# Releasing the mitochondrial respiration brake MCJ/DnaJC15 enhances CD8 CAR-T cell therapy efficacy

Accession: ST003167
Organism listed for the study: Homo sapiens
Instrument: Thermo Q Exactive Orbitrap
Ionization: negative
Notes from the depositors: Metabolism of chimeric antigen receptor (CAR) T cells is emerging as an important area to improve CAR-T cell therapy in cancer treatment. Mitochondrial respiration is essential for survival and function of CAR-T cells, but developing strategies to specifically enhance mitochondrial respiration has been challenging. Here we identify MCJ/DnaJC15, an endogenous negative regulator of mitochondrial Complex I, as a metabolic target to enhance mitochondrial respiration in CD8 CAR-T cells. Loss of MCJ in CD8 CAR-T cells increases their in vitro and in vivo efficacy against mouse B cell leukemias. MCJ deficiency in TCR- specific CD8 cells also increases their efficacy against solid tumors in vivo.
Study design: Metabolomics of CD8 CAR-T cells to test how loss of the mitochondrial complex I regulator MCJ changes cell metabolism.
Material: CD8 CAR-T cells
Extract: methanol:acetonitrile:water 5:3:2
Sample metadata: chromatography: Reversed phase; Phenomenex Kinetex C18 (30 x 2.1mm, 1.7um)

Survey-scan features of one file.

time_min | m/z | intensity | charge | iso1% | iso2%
0.84 | 117.924 | 1.4e4 | - | - | -
0.84 | 148.042 | 6.8e3 | - | - | -
0.85 | 115.924 | 1.4e4 | - | - | -
0.85 | 159.938 | 1.1e4 | - | - | -
0.85 | 99.007 | 9.7e3 | - | - | -
0.85 | 212.834 | 8.7e3 | - | - | -
0.86 | 89.020 | 9.5e3 | - | - | -
0.86 | 257.819 | 1.4e4 | - | - | -
0.86 | 490.130 | 1.1e4 | 1 | 35 | 100
0.86 | 219.845 | 9.2e3 | - | - | -
0.86 | 293.783 | 7.6e3 | - | - | -
0.87 | 103.039 | 1.2e5 | - | - | -
0.87 | 160.841 | 2.3e4 | - | - | -
0.87 | 201.801 | 2.2e4 | - | - | -
0.87 | 255.822 | 1.5e4 | - | - | -
0.87 | 261.775 | 1.0e4 | - | - | -
0.87 | 291.786 | 6.8e3 | - | - | -
0.87 | 259.816 | 5.5e3 | - | - | -
0.88 | 197.807 | 2.1e5 | 1 | 2 | 47
0.88 | 195.810 | 1.6e5 | - | - | -
0.88 | 99.924 | 6.4e4 | - | - | -
0.88 | 82.953 | 3.6e4 | - | - | -
0.88 | 162.838 | 1.9e4 | - | - | -
0.88 | 193.815 | 1.0e4 | - | - | -
0.88 | 263.772 | 8.6e3 | - | - | -
0.89 | 225.795 | 1.2e4 | - | - | -
0.89 | 155.873 | 8.6e3 | - | - | -
0.89 | 138.859 | 7.5e3 | - | - | -
0.89 | 164.835 | 7.0e3 | - | - | -
0.89 | 144.964 | 5.4e3 | - | - | -
0.89 | 148.042 | 5.3e3 | - | - | -
0.90 | 158.911 | 1.6e4 | - | - | -
0.90 | 84.950 | 1.2e4 | - | - | -
0.91 | 116.919 | 1.8e5 | - | - | -
0.91 | 99.924 | 5.8e4 | - | - | -
0.92 | 132.867 | 1.3e5 | - | - | -
0.92 | 134.864 | 1.3e5 | - | - | -
0.92 | 136.862 | 4.4e4 | - | - | -
0.92 | 156.990 | 8.5e3 | - | - | -
0.92 | 130.086 | 1.6e5 | - | - | -
0.92 | 127.014 | 5.0e4 | - | - | -
0.92 | 126.030 | 4.4e4 | - | - | -
0.93 | 89.023 | 1.4e6 | - | - | -
0.96 | 473.385 | 1.1e4 | - | - | -
0.97 | 785.671 | 3.2e4 | 1 | 53 | 25
0.97 | 223.798 | 2.5e4 | - | - | -
0.97 | 533.406 | 1.9e4 | - | - | -
0.97 | 117.918 | 4.4e4 | - | - | -
0.97 | 221.800 | 1.8e4 | - | - | -
0.97 | 106.979 | 7.3e3 | - | - | -
0.97 | 142.924 | 5.8e3 | - | - | -
